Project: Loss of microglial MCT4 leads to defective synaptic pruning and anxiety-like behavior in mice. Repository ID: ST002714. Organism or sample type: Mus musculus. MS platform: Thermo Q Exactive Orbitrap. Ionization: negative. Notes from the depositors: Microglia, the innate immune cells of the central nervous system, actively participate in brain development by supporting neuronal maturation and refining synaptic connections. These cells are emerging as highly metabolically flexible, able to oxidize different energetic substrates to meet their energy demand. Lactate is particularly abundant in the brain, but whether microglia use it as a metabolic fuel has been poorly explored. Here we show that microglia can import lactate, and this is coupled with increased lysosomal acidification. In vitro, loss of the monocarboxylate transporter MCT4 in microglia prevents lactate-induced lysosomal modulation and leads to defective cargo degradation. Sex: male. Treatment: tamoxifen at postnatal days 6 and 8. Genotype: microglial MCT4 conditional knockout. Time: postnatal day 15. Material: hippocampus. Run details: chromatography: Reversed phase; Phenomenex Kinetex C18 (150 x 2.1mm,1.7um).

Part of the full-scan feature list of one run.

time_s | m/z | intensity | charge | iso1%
159 | 156.030 | 2.0e4 | - | -
159 | 174.041 | 1.9e4 | - | -
159 | 142.040 | 1.6e4 | - | -
159 | 182.046 | 1.5e4 | - | -
159 | 367.244 | 1.4e4 | - | -
159 | 130.027 | 1.3e4 | - | -
159 | 375.220 | 1.3e4 | - | -
159 | 160.062 | 1.2e4 | - | -
159 | 160.025 | 8.4e3 | - | -
159 | 166.015 | 7.3e3 | - | -
159 | 129.032 | 7.2e3 | - | -
159 | 162.030 | 6.6e3 | - | -
159 | 212.057 | 6.5e3 | - | -
159 | 181.051 | 5.9e3 | - | -
159 | 119.047 | 5.5e3 | - | -
159 | 195.042 | 4.9e3 | - | -
159 | 537.383 | 4.9e3 | - | -
160 | 375.274 | 3.7e4 | - | -
160 | 500.278 | 3.2e4 | - | -
160 | 389.253 | 6.4e3 | - | -
160 | 311.295 | 4.2e3 | - | -
160 | 204.088 | 4.2e3 | - | -
160 | 197.082 | 3.8e3 | - | -
161 | 241.217 | 9.3e4 | 1 | 16
161 | 121.028 | 3.2e4 | - | -
161 | 797.533 | 1.2e4 | 1 | 57
161 | 501.281 | 9.1e3 | - | -
161 | 337.311 | 4.9e3 | - | -
161 | 171.138 | 3.4e3 | - | -
162 | 415.306 | 3.6e4 | 1 | 21
162 | 391.262 | 1.8e4 | - | -
162 | 391.287 | 3.8e3 | - | -
162 | 169.086 | 3.8e3 | - | -
162 | 93.008 | 6.0e4 | - | -
162 | 116.024 | 4.5e4 | - | -
162 | 69.008 | 2.4e4 | - | -
162 | 119.024 | 2.0e4 | - | -
163 | 466.309 | 4.4e3 | - | -
163 | 761.580 | 2.9e3 | - | -
163 | 222.120 | 2.8e3 | - | -
163 | 764.514 | 2.1e4 | - | -
163 | 810.507 | 1.7e4 | 1 | 50
163 | 818.591 | 1.2e4 | - | -
163 | 816.575 | 6.7e3 | - | -
163 | 804.575 | 6.5e3 | - | -
163 | 766.516 | 5.8e3 | - | -
163 | 485.271 | 4.3e3 | - | -
163 | 313.164 | 4.2e3 | - | -
163 | 442.265 | 3.5e3 | - | -
163 | 287.113 | 3.2e3 | - | -
163 | 359.171 | 3.0e3 | - | -
164 | 365.247 | 3.2e4 | - | -
164 | 375.274 | 2.9e4 | - | -
164 | 121.028 | 2.8e4 | - | -
164 | 571.512 | 2.3e4 | - | -
164 | 367.244 | 1.2e4 | - | -
164 | 834.529 | 1.0e4 | - | -
164 | 366.221 | 5.4e3 | - | -
164 | 106.043 | 5.1e3 | - | -
164 | 135.044 | 3.7e3 | - | -
164 | 127.896 | 3.3e3 | - | -
164 | 845.609 | 4.2e3 | - | -
165 | 345.155 | 3.4e3 | - | -
165 | 122.974 | 3.4e3 | - | -
165 | 259.119 | 3.3e3 | - | -
165 | 765.516 | 3.9e3 | - | -
166 | 224.093 | 3.7e3 | - | -
166 | 125.023 | 2.7e3 | - | -
167 | 267.233 | 5.7e4 | - | -
167 | 415.306 | 2.5e4 | - | -
167 | 125.899 | 6.7e3 | - | -
167 | 146.023 | 6.2e3 | - | -
167 | 152.045 | 5.6e3 | - | -
167 | 227.068 | 5.2e3 | - | -
167 | 221.081 | 3.6e3 | - | -
167 | 102.008 | 3.1e4 | - | -
167 | 109.003 | 1.9e4 | - | -
167 | 106.003 | 1.7e4 | - | -
167 | 120.043 | 6.8e3 | - | -
167 | 93.027 | 6.5e3 | - | -
167 | 105.032 | 6.3e3 | - | -
167 | 93.044 | 4.1e3 | - | -
167 | 330.291 | 3.6e3 | - | -
167 | 115.075 | 3.4e3 | - | -
168 | 156.000 | 5.6e3 | - | -
168 | 155.070 | 4.0e3 | - | -
168 | 223.118 | 3.6e3 | - | -
168 | 121.028 | 3.5e4 | - | -
168 | 180.033 | 2.1e4 | - | -
168 | 268.236 | 9.3e3 | - | -
168 | 313.165 | 5.0e3 | - | -
168 | 239.092 | 4.5e3 | - | -
168 | 539.326 | 4.4e3 | - | -
168 | 127.896 | 4.2e3 | - | -
168 | 362.284 | 4.0e3 | - | -
169 | 552.273 | 3.6e4 | - | -
169 | 315.145 | 5.4e3 | - | -
169 | 187.081 | 4.8e3 | - | -
169 | 113.034 | 4.8e3 | - | -
169 | 251.105 | 4.5e3 | - | -
169 | 135.038 | 4.1e3 | - | -
169 | 93.008 | 1.0e5 | - | -
169 | 118.003 | 5.8e4 | - | -
169 | 94.003 | 3.3e4 | - | -
169 | 107.011 | 2.6e4 | - | -
169 | 119.035 | 2.0e4 | - | -
169 | 126.030 | 5.4e3 | - | -
169 | 143.106 | 3.8e3 | - | -
169 | 135.044 | 3.2e3 | - | -
170 | 104.024 | 5.8e4 | - | -
170 | 80.000 | 3.8e4 | - | -
170 | 89.013 | 3.3e4 | - | -
170 | 65.997 | 3.1e4 | - | -
170 | 103.016 | 2.5e4 | - | -
170 | 106.036 | 1.2e4 | - | -
170 | 109.998 | 7.5e3 | - | -
170 | 72.992 | 6.9e3 | - | -
170 | 367.242 | 6.3e3 | - | -
170 | 119.047 | 5.9e3 | - | -
170 | 160.070 | 4.8e3 | - | -
170 | 747.518 | 1.4e4 | - | -
170 | 553.276 | 1.2e4 | - | -
171 | 134.864 | 5.4e3 | - | -
171 | 221.066 | 4.0e3 | - | -
172 | 748.521 | 7.1e3 | - | -
172 | 390.291 | 6.1e3 | - | -
172 | 99.007 | 5.6e3 | - | -
172 | 97.064 | 4.9e3 | - | -
172 | 289.129 | 4.3e3 | - | -
172 | 555.350 | 4.1e3 | - | -
172 | 213.149 | 3.9e3 | - | -
172 | 222.120 | 3.8e3 | - | -
172 | 330.291 | 3.7e3 | - | -
172 | 359.171 | 3.6e3 | - | -
172 | 390.285 | 9.4e3 | - | -
172 | 391.287 | 5.6e3 | - | -
172 | 389.268 | 5.5e3 | - | -
172 | 112.014 | 4.5e3 | - | -
173 | 814.537 | 3.6e3 | - | -
173 | 100.998 | 3.8e4 | - | -
173 | 190.036 | 7.0e3 | - | -
173 | 539.325 | 4.4e3 | - | -
173 | 164.082 | 4.1e3 | - | -
173 | 301.129 | 3.6e3 | - | -
174 | 389.343 | 1.5e4 | - | -
174 | 125.899 | 1.1e4 | - | -
174 | 172.957 | 9.0e3 | - | -
174 | 132.953 | 6.2e3 | - | -
174 | 271.119 | 4.8e3 | - | -
174 | 213.077 | 4.5e3 | - | -
174 | 219.175 | 3.7e3 | - | -
175 | 121.028 | 4.0e4 | - | -
175 | 194.905 | 8.9e3 | - | -
175 | 116.932 | 8.8e3 | - | -
175 | 742.539 | 8.6e3 | - | -
175 | 284.267 | 6.9e3 | - | -
175 | 255.087 | 6.6e3 | - | -
175 | 375.261 | 4.2e3 | - | -
175 | 723.496 | 8.6e3 | - | -
175 | 618.484 | 6.8e3 | - | -
175 | 298.156 | 5.2e3 | - | -
175 | 207.011 | 4.8e3 | - | -
175 | 157.086 | 4.0e3 | - | -
175 | 115.075 | 3.9e3 | - | -
176 | 417.340 | 9.4e4 | 1 | 25
176 | 301.238 | 8.4e4 | 1 | 19
176 | 117.019 | 8.3e4 | - | -
176 | 511.473 | 8.1e4 | - | -
176 | 118.003 | 8.0e4 | - | -
176 | 133.014 | 5.4e4 | - | -
176 | 102.008 | 3.8e4 | - | -
176 | 729.625 | 3.2e4 | - | -
176 | 357.280 | 2.9e4 | - | -
176 | 103.016 | 2.9e4 | - | -
176 | 128.011 | 2.5e4 | - | -
176 | 291.210 | 2.0e4 | - | -
176 | 315.254 | 2.0e4 | - | -
176 | 166.015 | 1.4e4 | - | -
176 | 495.318 | 1.4e4 | - | -
176 | 208.062 | 9.3e3 | - | -
176 | 154.027 | 9.2e3 | - | -
176 | 128.024 | 6.9e3 | - | -
176 | 156.019 | 6.7e3 | - | -
176 | 243.100 | 6.4e3 | - | -
176 | 237.053 | 6.3e3 | - | -
176 | 174.066 | 6.3e3 | - | -
176 | 172.070 | 6.2e3 | - | -
176 | 369.268 | 5.7e3 | - | -
176 | 210.041 | 5.5e3 | - | -
176 | 812.521 | 5.2e3 | - | -
176 | 187.081 | 5.2e3 | - | -
176 | 176.093 | 5.2e3 | - | -
177 | 392.284 | 2.3e4 | - | -
177 | 276.054 | 6.1e3 | - | -
177 | 755.526 | 4.9e3 | - | -
177 | 397.254 | 4.5e3 | - | -
178 | 132.019 | 4.9e4 | - | -
178 | 145.014 | 4.8e4 | - | -
178 | 94.003 | 3.9e4 | - | -
178 | 119.024 | 3.7e4 | - | -
178 | 123.030 | 3.5e4 | - | -
178 | 80.000 | 3.3e4 | - | -
178 | 186.041 | 2.8e4 | - | -
178 | 197.046 | 7.7e3 | - | -
178 | 160.070 | 7.4e3 | - | -
178 | 84.019 | 7.2e3 | - | -
178 | 131.060 | 6.9e3 | - | -
178 | 228.088 | 6.8e3 | - | -
178 | 251.105 | 6.6e3 | - | -
178 | 151.061 | 6.1e3 | - | -
178 | 214.109 | 6.0e3 | - | -
178 | 193.072 | 5.7e3 | - | -
178 | 141.019 | 9.4e4 | - | -
178 | 155.035 | 5.0e4 | - | -
178 | 170.046 | 4.6e4 | - | -
178 | 156.030 | 4.1e4 | - | -
178 | 155.022 | 8.4e3 | - | -
178 | 207.042 | 8.2e3 | - | -
178 | 122.054 | 6.8e3 | - | -
178 | 236.069 | 6.0e3 | - | -
179 | 327.254 | 5.5e4 | - | -
179 | 317.225 | 4.8e4 | - | -
179 | 443.356 | 3.4e4 | - | -
179 | 755.641 | 2.9e4 | - | -
179 | 70.312 | 2.1e4 | - | -
179 | 524.278 | 1.5e4 | - | -
179 | 528.273 | 1.4e4 | - | -
179 | 750.544 | 9.6e3 | - | -
179 | 537.382 | 8.1e3 | - | -
179 | 226.084 | 7.4e3 | - | -
179 | 187.097 | 6.5e3 | - | -
179 | 213.149 | 4.9e3 | - | -
179 | 136.990 | 5.1e3 | - | -
180 | 125.898 | 7.9e3 | - | -
181 | 547.421 | 8.4e3 | - | -
181 | 390.285 | 8.2e3 | - | -
181 | 221.103 | 5.3e3 | - | -
181 | 766.515 | 4.7e3 | - | -
182 | 121.028 | 4.1e4 | - | -
182 | 536.381 | 1.9e4 | - | -
182 | 794.546 | 7.7e3 | - | -
182 | 580.360 | 7.6e3 | - | -
182 | 241.108 | 6.4e3 | - | -
182 | 597.367 | 6.4e3 | - | -
182 | 443.260 | 6.1e3 | - | -
182 | 528.309 | 6.1e3 | - | -
182 | 595.371 | 5.7e3 | - | -
182 | 804.575 | 5.1e3 | - | -
182 | 93.824 | 4.0e3 | - | -
182 | 637.560 | 1.0e4 | - | -
182 | 375.313 | 6.6e3 | - | -
183 | 103.016 | 3.4e4 | - | -
183 | 151.061 | 6.3e3 | - | -
183 | 99.044 | 4.8e3 | - | -
184 | 121.028 | 4.5e4 | - | -
184 | 105.959 | 1.7e4 | - | -
184 | 129.018 | 1.2e4 | - | -
184 | 172.051 | 9.3e3 | - | -
184 | 85.028 | 9.2e3 | - | -
184 | 145.027 | 8.8e3 | - | -
184 | 211.037 | 7.4e3 | - | -
184 | 122.071 | 7.4e3 | - | -
184 | 94.011 | 7.2e3 | - | -
184 | 264.100 | 7.0e3 | - | -
184 | 174.030 | 7.0e3 | - | -
184 | 204.052 | 7.0e3 | - | -
184 | 513.358 | 6.5e3 | - | -
184 | 170.010 | 6.4e3 | - | -
184 | 195.066 | 6.4e3 | - | -
184 | 187.025 | 6.4e3 | - | -
184 | 157.086 | 6.3e3 | - | -
184 | 289.129 | 5.7e3 | - | -
184 | 642.574 | 5.2e3 | - | -
184 | 207.042 | 7.8e3 | - | -
184 | 78.917 | 6.1e3 | - | -
185 | 307.194 | 4.5e3 | - | -
185 | 212.978 | 1.2e4 | - | -
185 | 127.896 | 6.5e3 | - | -
185 | 136.990 | 6.3e3 | - | -
185 | 227.092 | 6.2e3 | - | -
186 | 269.248 | 9.8e4 | 1 | 20
186 | 392.308 | 4.0e4 | - | -
186 | 73.028 | 5.6e3 | - | -
186 | 554.345 | 5.6e3 | - | -
186 | 411.170 | 4.1e3 | - | -
186 | 599.544 | 1.2e4 | - | -
186 | 100.014 | 7.9e3 | - | -
186 | 160.934 | 7.9e3 | - | -
186 | 77.013 | 7.2e3 | - | -
186 | 450.296 | 6.0e3 | - | -
188 | 121.028 | 5.6e4 | - | -
188 | 389.335 | 3.8e4 | - | -
188 | 600.512 | 1.4e4 | - | -
188 | 624.557 | 8.2e3 | - | -
188 | 701.539 | 8.1e3 | - | -
188 | 515.281 | 7.8e3 | - | -
188 | 716.523 | 7.7e3 | - | -
188 | 207.011 | 6.4e3 | - | -
188 | 221.066 | 5.4e3 | - | -
188 | 365.288 | 5.4e3 | - | -
188 | 227.040 | 5.4e3 | - | -
188 | 149.993 | 6.4e3 | - | -
188 | 124.998 | 4.4e3 | - | -
189 | 125.899 | 1.6e4 | - | -
190 | 417.322 | 8.9e4 | 1 | 22
190 | 393.277 | 6.0e4 | 1 | 27
190 | 403.306 | 2.7e4 | - | -
190 | 103.016 | 2.7e4 | - | -
190 | 112.987 | 6.4e3 | - | -
190 | 110.043 | 5.9e3 | - | -
190 | 122.054 | 5.2e3 | - | -
191 | 333.280 | 1.5e4 | - | -
191 | 269.248 | 9.7e4 | 1 | 18
191 | 116.971 | 9.2e3 | - | -
191 | 156.000 | 7.1e3 | - | -
191 | 116.924 | 1.7e4 | - | -
191 | 116.932 | 1.3e4 | - | -
191 | 106.035 | 1.2e4 | - | -
191 | 369.257 | 1.0e4 | - | -
191 | 844.606 | 7.0e3 | - | -
192 | 213.077 | 9.0e3 | - | -
192 | 121.028 | 5.8e4 | - | -
192 | 587.339 | 5.2e4 | 1 | 41
192 | 473.384 | 5.1e4 | 1 | 33
192 | 611.383 | 1.5e4 | - | -
192 | 461.349 | 1.2e4 | - | -
192 | 216.853 | 1.2e4 | - | -
192 | 132.899 | 1.0e4 | - | -
192 | 407.265 | 9.5e3 | - | -
192 | 213.015 | 9.2e3 | - | -
192 | 618.484 | 8.9e3 | - | -
192 | 199.097 | 7.2e3 | - | -
192 | 513.356 | 5.8e3 | - | -
192 | 241.108 | 5.6e3 | - | -
193 | 325.184 | 8.3e4 | 1 | 21
193 | 701.594 | 7.6e4 | 1 | 49
193 | 339.199 | 5.3e4 | - | -
193 | 297.153 | 4.0e4 | - | -
193 | 180.033 | 3.8e4 | - | -
193 | 293.179 | 3.4e4 | - | -
193 | 593.372 | 3.2e4 | - | -
193 | 135.970 | 2.7e4 | - | -
193 | 295.264 | 1.5e4 | - | -
193 | 125.899 | 1.3e4 | - | -
193 | 393.296 | 1.3e4 | - | -
193 | 641.570 | 1.2e4 | - | -
193 | 172.957 | 1.1e4 | - | -
193 | 236.096 | 1.1e4 | - | -
193 | 115.039 | 9.6e3 | - | -
193 | 521.391 | 8.3e3 | - | -
193 | 218.104 | 7.2e3 | - | -
193 | 485.271 | 7.2e3 | - | -
193 | 766.516 | 6.2e3 | - | -
193 | 115.002 | 5.6e3 | - | -
193 | 225.089 | 4.0e4 | - | -
193 | 200.093 | 3.4e4 | - | -
193 | 359.295 | 3.0e4 | - | -
193 | 135.066 | 2.8e4 | - | -
193 | 185.082 | 2.7e4 | - | -
193 | 210.078 | 2.7e4 | - | -
193 | 183.067 | 2.5e4 | - | -
193 | 237.089 | 2.5e4 | - | -
193 | 199.073 | 2.5e4 | - | -
193 | 120.043 | 1.6e4 | - | -
193 | 226.084 | 1.3e4 | - | -
193 | 133.990 | 1.3e4 | - | -
193 | 278.116 | 1.1e4 | - | -
193 | 215.104 | 9.4e3 | - | -
193 | 254.116 | 8.3e3 | - | -
193 | 158.022 | 8.3e3 | - | -
193 | 222.078 | 8.2e3 | - | -
193 | 222.120 | 7.8e3 | - | -
193 | 78.917 | 7.5e3 | - | -
193 | 222.053 | 7.2e3 | - | -
193 | 227.092 | 7.1e3 | - | -
193 | 820.561 | 6.5e3 | - | -
193 | 237.098 | 6.5e3 | - | -
194 | 144.055 | 5.5e4 | - | -
194 | 213.089 | 4.9e4 | - | -
194 | 156.055 | 2.8e4 | - | -
194 | 212.093 | 2.3e4 | - | -
194 | 131.043 | 2.0e4 | - | -
194 | 239.104 | 1.8e4 | - | -
194 | 148.025 | 1.7e4 | - | -
194 | 214.073 | 1.5e4 | - | -
194 | 158.054 | 1.4e4 | - | -
194 | 266.116 | 1.4e4 | - | -
194 | 119.043 | 1.4e4 | - | -
194 | 190.036 | 1.3e4 | - | -
194 | 176.093 | 1.1e4 | - | -
194 | 250.084 | 1.1e4 | - | -
194 | 362.285 | 1.0e4 | - | -
194 | 251.105 | 9.7e3 | - | -
194 | 149.082 | 9.5e3 | - | -
194 | 191.093 | 9.0e3 | - | -
194 | 195.067 | 9.0e3 | - | -
194 | 151.061 | 8.8e3 | - | -
194 | 214.109 | 8.8e3 | - | -
194 | 203.093 | 7.6e3 | - | -
194 | 188.020 | 7.5e3 | - | -
